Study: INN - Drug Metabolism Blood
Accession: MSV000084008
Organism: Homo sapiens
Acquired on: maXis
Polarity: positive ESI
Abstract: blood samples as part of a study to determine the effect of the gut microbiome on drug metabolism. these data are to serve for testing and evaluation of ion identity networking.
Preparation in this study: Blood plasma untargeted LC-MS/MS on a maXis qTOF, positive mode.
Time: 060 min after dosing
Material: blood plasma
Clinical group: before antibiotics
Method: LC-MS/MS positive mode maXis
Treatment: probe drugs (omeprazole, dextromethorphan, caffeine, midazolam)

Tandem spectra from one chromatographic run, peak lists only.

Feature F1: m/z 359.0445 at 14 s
96.9219 [7]
98.9200 [4]
112.8934 [5]
146.0202 [3]
199.9891 [8]
204.0279 [4]
226.0055 [4]
255.0313 [8]
269.0518 [24]
283.0226 [3]
287.0576 [3]
301.0385 [11]
315.0493 [3]
359.0444 [100]

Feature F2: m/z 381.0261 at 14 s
80.9477 [10]
82.9431 [5]
138.9058 [7]
140.9034 [8]
196.8728 [5]
198.8618 [10]
199.9899 [9]
203.0530 [100]
206.8948 [10]
255.0379 [11]
263.9095 [6]
323.0176 [17]
361.0198 [5]
381.0292 [22]

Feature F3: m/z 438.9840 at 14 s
80.9467 [16]
82.9415 [13]
199.9916 [5]
207.0130 [9]
214.0156 [4]
250.9597 [4]
254.8186 [7]
256.8221 [10]
316.9897 [3]
381.0194 [9]
397.0031 [5]
403.0089 [100]
404.0090 [11]
438.9895 [3]

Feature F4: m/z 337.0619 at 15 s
132.0020 [4]
138.0522 [2]
146.0164 [2]
162.0471 [1]
173.1409 [1]
178.0078 [3]
203.0760 [5]
204.0248 [13]
217.0563 [2]
233.0513 [4]
247.0673 [3]
279.0544 [7]
280.0597 [2]
337.0627 [100]

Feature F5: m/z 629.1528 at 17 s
204.0246 [3]
315.0789 [11]
337.0611 [100]
338.0639 [15]
629.1533 [7]

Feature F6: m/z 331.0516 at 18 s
181.0599 [6]
199.0741 [6]
204.0223 [4]
207.0429 [7]
211.0663 [5]
225.0506 [8]
243.0653 [7]
251.0316 [4]
261.0730 [6]
269.0425 [7]
270.0430 [5]
287.0562 [18]
305.0652 [31]
331.0507 [100]

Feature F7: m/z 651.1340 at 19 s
182.0399 [4]
269.0454 [6]
315.0800 [100]
316.0840 [11]
337.0630 [5]
359.0419 [58]
360.0459 [4]
403.0050 [2]
651.1323 [18]

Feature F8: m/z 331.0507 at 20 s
104.0512 [2]
114.0637 [2]
162.0474 [3]
185.0562 [2]
199.0745 [5]
209.0450 [2]
217.0832 [2]
225.0549 [3]
243.0680 [5]
261.0773 [3]
287.0547 [12]
288.0569 [2]
305.0677 [14]
331.0517 [100]

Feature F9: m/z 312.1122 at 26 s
86.0946 [40]
127.0377 [31]
146.0611 [30]
150.0547 [53]
163.0627 [62]
168.9821 [37]
192.0730 [76]
200.0914 [36]
209.0721 [31]
254.0690 [30]
257.0719 [100]
276.0836 [39]
292.1136 [34]
295.9792 [36]

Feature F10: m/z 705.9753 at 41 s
200.9202 [4]
216.0863 [5]
277.8427 [3]
396.9885 [3]
410.9844 [7]
424.9666 [3]
496.8852 [4]
500.7623 [5]
534.5117 [4]
538.9240 [2]
643.9551 [7]
644.0154 [100]
645.0161 [16]
705.9669 [13]

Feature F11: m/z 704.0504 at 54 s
80.9464 [3]
83.0210 [4]
84.0801 [11]
86.9065 [3]
263.2256 [3]
397.9237 [3]
482.9169 [3]
515.0989 [3]
540.4941 [4]
599.9532 [4]
643.9393 [4]
644.0086 [100]
644.0828 [3]
645.0073 [12]

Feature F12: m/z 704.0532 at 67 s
82.9445 [5]
144.9988 [4]
346.9977 [5]
418.8657 [4]
481.0627 [4]
551.9709 [5]
595.0298 [7]
602.0033 [9]
627.8503 [5]
643.9543 [11]
644.0112 [100]
645.0103 [22]
645.2679 [5]
645.9606 [4]

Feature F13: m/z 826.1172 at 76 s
135.0044 [7]
188.0716 [28]
205.0970 [45]
206.0982 [8]
249.0679 [12]
331.9569 [10]
415.9908 [6]
423.0492 [7]
439.8920 [8]
540.0086 [9]
622.0291 [100]
623.0371 [35]
644.0088 [23]
645.0055 [11]

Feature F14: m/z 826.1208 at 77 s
146.0593 [6]
188.0687 [26]
189.0777 [8]
203.0545 [5]
205.0948 [40]
207.0974 [7]
384.9842 [7]
388.3311 [5]
566.6788 [5]
622.0287 [100]
623.0375 [17]
624.4747 [4]
644.0089 [13]
645.0259 [6]

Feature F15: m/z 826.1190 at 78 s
188.0726 [17]
203.0544 [9]
203.1750 [4]
205.0977 [32]
206.1041 [14]
410.9106 [3]
558.0117 [11]
622.0287 [100]
623.0344 [16]
644.0114 [8]
713.1010 [3]
737.8387 [3]
740.5052 [5]
746.8958 [5]

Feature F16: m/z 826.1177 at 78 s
146.0609 [5]
188.0711 [17]
189.0736 [5]
205.0945 [25]
267.9409 [4]
290.9294 [4]
298.9967 [4]
539.9664 [3]
621.9680 [5]
622.0284 [100]
623.0267 [20]
645.0249 [4]
717.3405 [4]
722.9799 [3]

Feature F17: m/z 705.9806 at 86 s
175.0429 [3]
312.9074 [3]
574.9629 [3]
596.8998 [3]
602.0388 [3]
605.0306 [4]
640.2086 [2]
643.3582 [4]
643.8800 [2]
644.0150 [100]
645.0135 [14]
645.9482 [2]
646.0077 [2]
705.9731 [11]

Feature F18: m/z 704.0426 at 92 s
135.0023 [2]
207.0246 [3]
207.2396 [4]
360.9230 [5]
490.9063 [3]
493.1243 [4]
572.8858 [4]
602.0197 [6]
638.8358 [4]
644.0103 [100]
645.0077 [22]
646.9924 [2]

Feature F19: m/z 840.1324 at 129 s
135.0064 [7]
218.0831 [6]
502.9840 [10]
520.4738 [10]
614.6596 [9]
643.0830 [7]
643.9053 [9]
644.0137 [100]
645.0209 [16]
646.0170 [12]
647.0963 [7]
651.2213 [7]
696.7122 [7]
818.7079 [10]

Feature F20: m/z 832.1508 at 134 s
209.0803 [8]
213.1188 [8]
217.0687 [12]
500.8279 [9]
524.5623 [9]
602.0312 [8]
622.0220 [7]
642.8770 [10]
644.0122 [100]
646.7478 [9]
648.7230 [16]
776.4499 [9]
790.9630 [11]
811.1364 [10]

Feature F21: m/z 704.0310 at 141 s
322.0826 [7]
414.9300 [4]
563.8262 [4]
570.8970 [4]
570.9451 [3]
603.8715 [3]
629.1741 [7]
636.9556 [3]
643.6957 [4]
643.9045 [8]
644.0099 [100]
645.0151 [15]
648.3294 [3]
664.9356 [3]

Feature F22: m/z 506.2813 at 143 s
129.0904 [15]
131.0719 [19]
253.1237 [13]
459.2437 [27]
472.2705 [14]
479.2542 [13]
481.2575 [13]
484.2746 [17]
488.5927 [14]
498.5165 [15]
501.5453 [14]
501.7537 [13]
502.0265 [15]
506.2779 [100]

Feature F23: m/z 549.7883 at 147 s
112.0857 [12]
123.0533 [11]
159.0780 [11]
175.1210 [38]
294.9747 [10]
296.1460 [11]
375.1303 [10]
432.9301 [10]
472.7484 [10]
472.9527 [13]
479.1845 [13]
533.2429 [13]
548.0494 [24]
549.7866 [100]

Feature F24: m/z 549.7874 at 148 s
159.0936 [7]
175.1267 [6]
266.1065 [6]
293.0171 [6]
296.1483 [12]
299.1736 [5]
324.1470 [8]
375.1427 [5]
385.1544 [6]
413.4742 [5]
522.9017 [5]
540.7784 [5]
543.9697 [5]
549.7866 [100]

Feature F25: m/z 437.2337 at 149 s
126.0876 [3]
195.9710 [5]
308.9073 [4]
336.8307 [4]
394.2431 [4]
437.2339 [100]

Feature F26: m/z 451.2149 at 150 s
82.9366 [11]
132.9916 [8]
247.0862 [6]
270.9603 [10]
314.9884 [11]
315.3554 [7]
385.9586 [12]
396.8236 [13]
403.2770 [10]
413.0269 [8]
415.0607 [12]
431.9928 [9]
434.8280 [6]
451.2169 [100]

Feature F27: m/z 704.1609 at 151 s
80.9482 [13]
126.0585 [8]
154.0485 [8]
167.0380 [11]
209.1028 [6]
274.0920 [11]
292.1002 [7]
411.2427 [8]
509.6065 [10]
511.2890 [7]
520.7952 [7]
644.0172 [100]
645.0120 [22]
666.0967 [8]

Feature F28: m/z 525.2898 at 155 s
87.0981 [6]
266.9218 [6]
351.8211 [10]
356.0934 [5]
362.1229 [8]
384.9452 [8]
404.2681 [7]
406.7921 [5]
435.1109 [5]
471.3405 [7]
492.1785 [7]
494.8771 [6]
505.1239 [8]
525.2891 [100]

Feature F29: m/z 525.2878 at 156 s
80.9471 [7]
211.0358 [9]
242.0133 [13]
272.9797 [8]
295.9713 [7]
348.1190 [7]
349.1954 [7]
379.0266 [9]
393.9697 [8]
426.1507 [8]
463.8600 [9]
471.9365 [8]
507.1308 [7]
525.2910 [100]

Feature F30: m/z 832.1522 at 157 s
186.2190 [8]
202.9890 [8]
209.0794 [8]
211.1323 [100]
212.1320 [15]
644.0143 [23]
645.0142 [6]
652.9408 [11]
747.0253 [8]
751.6514 [9]
763.0211 [7]
790.7749 [9]
792.6360 [9]
794.9960 [7]

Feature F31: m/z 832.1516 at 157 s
80.9396 [7]
167.0918 [9]
209.1122 [7]
211.0867 [9]
211.1294 [100]
212.1311 [10]
436.1472 [7]
644.0111 [13]
709.8021 [8]
721.6030 [8]
727.3615 [7]
744.3965 [7]
749.1858 [8]
829.0323 [9]

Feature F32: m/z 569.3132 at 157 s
89.0599 [10]
102.0574 [10]
142.9572 [10]
234.9700 [8]
310.0430 [12]
382.8480 [8]
410.9099 [12]
416.7677 [7]
422.9976 [9]
447.9720 [8]
451.2336 [7]
555.3271 [14]
566.1971 [10]
569.3171 [100]

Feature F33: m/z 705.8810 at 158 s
159.1132 [7]
173.1258 [6]
266.9935 [7]
376.0337 [8]
451.7231 [7]
469.9251 [7]
470.2610 [7]
488.8043 [8]
495.3068 [6]
608.3261 [7]
640.9882 [9]
644.0152 [100]
645.0145 [18]
703.8875 [13]

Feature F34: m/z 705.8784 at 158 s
173.1252 [6]
201.1245 [9]
300.1912 [10]
355.6913 [8]
400.7896 [7]
428.2584 [10]
452.2213 [7]
510.2639 [6]
568.3279 [7]
601.9256 [7]
607.6428 [8]
618.8781 [7]
644.0132 [100]
645.0248 [27]

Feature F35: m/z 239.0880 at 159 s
124.0397 [7]
210.9019 [6]
220.0960 [10]
239.0887 [100]

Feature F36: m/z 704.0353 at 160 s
84.9122 [6]
97.0293 [5]
197.1294 [5]
274.1128 [7]
323.0351 [5]
421.2248 [5]
455.7469 [6]
539.2017 [6]
643.8751 [7]
644.0103 [100]
645.0161 [22]
648.3609 [5]
667.8760 [6]
701.3766 [6]

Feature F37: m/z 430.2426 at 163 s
123.1129 [13]
149.0179 [5]
176.0885 [23]
216.1237 [100]
217.1248 [8]
225.1789 [6]
261.0177 [9]
284.7309 [8]
308.9565 [11]
352.9152 [8]
403.8155 [13]
406.8844 [12]
430.2443 [38]

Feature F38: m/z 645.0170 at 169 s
167.0104 [54]
202.9121 [44]
253.0884 [39]
345.0699 [74]
393.1402 [59]
442.8352 [57]
454.8217 [54]
488.9865 [59]
554.7815 [44]
570.9921 [48]
584.1261 [76]
607.9681 [43]
616.2399 [43]
645.0107 [100]

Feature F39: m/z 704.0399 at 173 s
252.9246 [8]
509.8738 [9]
516.8307 [8]
567.9307 [9]
574.9240 [8]
583.8243 [9]
644.0083 [100]
644.9764 [9]
645.0260 [23]
646.0125 [12]
649.8866 [8]
650.7095 [11]
701.5117 [7]
702.4840 [7]

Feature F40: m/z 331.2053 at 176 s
119.0803 [7]
157.1013 [7]
176.8962 [7]
191.0801 [9]
228.1881 [12]
256.1192 [8]
275.1055 [8]
278.0847 [7]
301.1211 [11]
303.0087 [8]
308.8427 [9]
311.0336 [7]
314.1328 [8]
331.2075 [100]

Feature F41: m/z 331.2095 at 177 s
158.1074 [6]
164.1693 [7]
169.0722 [6]
180.0869 [7]
214.1074 [6]
233.0058 [8]
257.1235 [6]
262.9355 [7]
283.1076 [18]
290.9091 [7]
291.1286 [7]
302.1264 [12]
329.1196 [14]
331.2105 [100]

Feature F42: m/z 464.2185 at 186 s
145.0500 [8]
146.1048 [7]
222.0280 [6]
248.1335 [8]
297.1249 [23]
334.7979 [5]
408.8619 [6]
412.2823 [9]
421.4689 [6]
445.1599 [6]
447.1977 [6]
449.1768 [7]
461.2720 [6]
464.2144 [100]

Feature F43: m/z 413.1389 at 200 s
138.1358 [12]
142.9379 [100]
144.9319 [12]
158.0861 [9]
160.9487 [12]
202.9868 [9]
242.1151 [13]
262.8863 [7]
284.9930 [12]
287.0609 [7]
322.8849 [9]
365.9214 [11]
381.0234 [11]
411.3031 [9]

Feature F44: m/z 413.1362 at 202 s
142.9393 [100]
144.9294 [8]
159.0688 [12]
160.9460 [10]
161.1305 [7]
274.1908 [9]
299.1393 [10]
313.2073 [11]
323.2716 [6]
350.3009 [9]
352.1660 [8]
368.9300 [8]
391.0446 [8]
413.1344 [28]

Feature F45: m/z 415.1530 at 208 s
80.9464 [7]
142.9115 [5]
142.9371 [100]
158.0798 [6]
160.9536 [25]
161.0925 [5]
161.9561 [8]
203.1592 [9]
208.8520 [6]
221.1584 [11]
269.1338 [5]
369.0952 [9]
391.0395 [6]
396.2097 [5]

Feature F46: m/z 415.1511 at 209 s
142.9378 [100]
158.9238 [7]
196.0799 [7]
216.1943 [7]
221.9217 [7]
234.9295 [5]
299.1392 [6]
299.2296 [7]
331.2144 [8]
339.2716 [8]
344.9570 [10]
412.2827 [6]
413.2840 [17]
415.1519 [41]

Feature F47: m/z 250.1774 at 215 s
132.9866 [7]
244.0513 [5]
250.1768 [100]

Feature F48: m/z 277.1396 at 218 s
99.9886 [8]
118.9918 [5]
226.0693 [9]
229.9902 [4]
236.0478 [5]
273.0615 [9]
275.2774 [7]
277.1397 [100]

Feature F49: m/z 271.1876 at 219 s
80.9467 [3]
95.0821 [6]
149.1360 [3]
182.0910 [3]
198.9695 [3]
255.1573 [4]
271.1880 [100]

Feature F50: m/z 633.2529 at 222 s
205.0938 [10]
209.1147 [8]
228.9656 [8]
241.0984 [9]
255.1429 [8]
282.1348 [8]
283.1187 [9]
299.1393 [52]
302.2124 [8]
317.1127 [8]
326.1269 [13]
327.1462 [11]
420.2565 [8]
633.2543 [100]

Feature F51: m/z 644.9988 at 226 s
372.8413 [76]
424.8011 [55]
491.0422 [95]
494.9199 [48]
497.9660 [100]
511.2902 [60]
524.1043 [88]
565.2032 [64]
570.1748 [48]
573.0053 [48]
576.9371 [69]
587.1805 [81]
613.0053 [57]
625.3012 [69]

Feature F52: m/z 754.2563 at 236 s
227.1172 [14]
286.1244 [8]
299.1378 [96]
300.1488 [18]
404.9092 [8]
450.1130 [25]
451.1104 [16]
468.1270 [32]
584.2601 [100]
585.2696 [43]
617.1815 [9]
736.2476 [29]
737.2634 [12]
738.2436 [11]

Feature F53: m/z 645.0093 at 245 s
165.0982 [50]
195.9543 [66]
203.1010 [58]
226.9667 [58]
338.8857 [56]
443.2729 [82]
495.8493 [68]
500.7687 [48]
537.7483 [60]
562.9877 [48]
587.8181 [48]
622.8412 [56]
643.3813 [46]
645.0106 [100]

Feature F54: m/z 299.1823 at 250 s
134.1050 [9]
135.0743 [5]
155.1465 [16]
170.0834 [6]
176.9625 [8]
206.0886 [4]
229.9372 [9]
253.1800 [10]
261.1986 [7]
267.8223 [7]
299.1857 [100]

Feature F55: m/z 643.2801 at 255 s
159.0521 [42]
243.0450 [41]
385.2848 [35]
400.8600 [40]
408.9291 [41]
410.7193 [46]
463.2249 [52]
511.1404 [38]
566.4924 [42]
583.2017 [33]
624.0181 [32]
640.3527 [36]
641.3799 [53]
643.2797 [100]

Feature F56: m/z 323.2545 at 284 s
80.9487 [9]
165.1246 [6]
170.9751 [5]
179.1027 [4]
224.0799 [4]
247.2549 [6]
261.9156 [5]
263.1995 [5]
265.1255 [5]
302.1773 [7]
307.2613 [6]
319.8915 [5]
321.2426 [16]
323.2560 [100]

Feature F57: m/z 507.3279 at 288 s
153.0882 [7]
245.1462 [10]
283.1853 [8]
284.1978 [14]
339.2924 [12]
423.2030 [17]
425.1978 [7]
445.1726 [7]
453.3360 [10]
462.3660 [7]
469.3296 [9]
504.3473 [15]
505.2997 [21]
505.3446 [100]

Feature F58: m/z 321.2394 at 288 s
137.1270 [6]
213.0042 [5]
246.8680 [4]
272.0484 [5]
301.1870 [8]
318.7020 [6]
318.8731 [3]
319.2219 [23]
321.2356 [100]

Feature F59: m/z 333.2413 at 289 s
107.9660 [9]
151.0735 [6]
163.1064 [8]
237.9635 [8]
240.2675 [17]
279.2259 [9]
294.1784 [7]
298.2279 [6]
330.3361 [10]
333.2408 [100]

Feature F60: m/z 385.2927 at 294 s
176.9531 [9]
177.1141 [8]
243.2193 [13]
247.8794 [8]
302.9405 [10]
324.3192 [7]
326.3325 [5]
327.2366 [8]
343.2220 [11]
348.8620 [7]
383.1497 [5]
385.2943 [100]
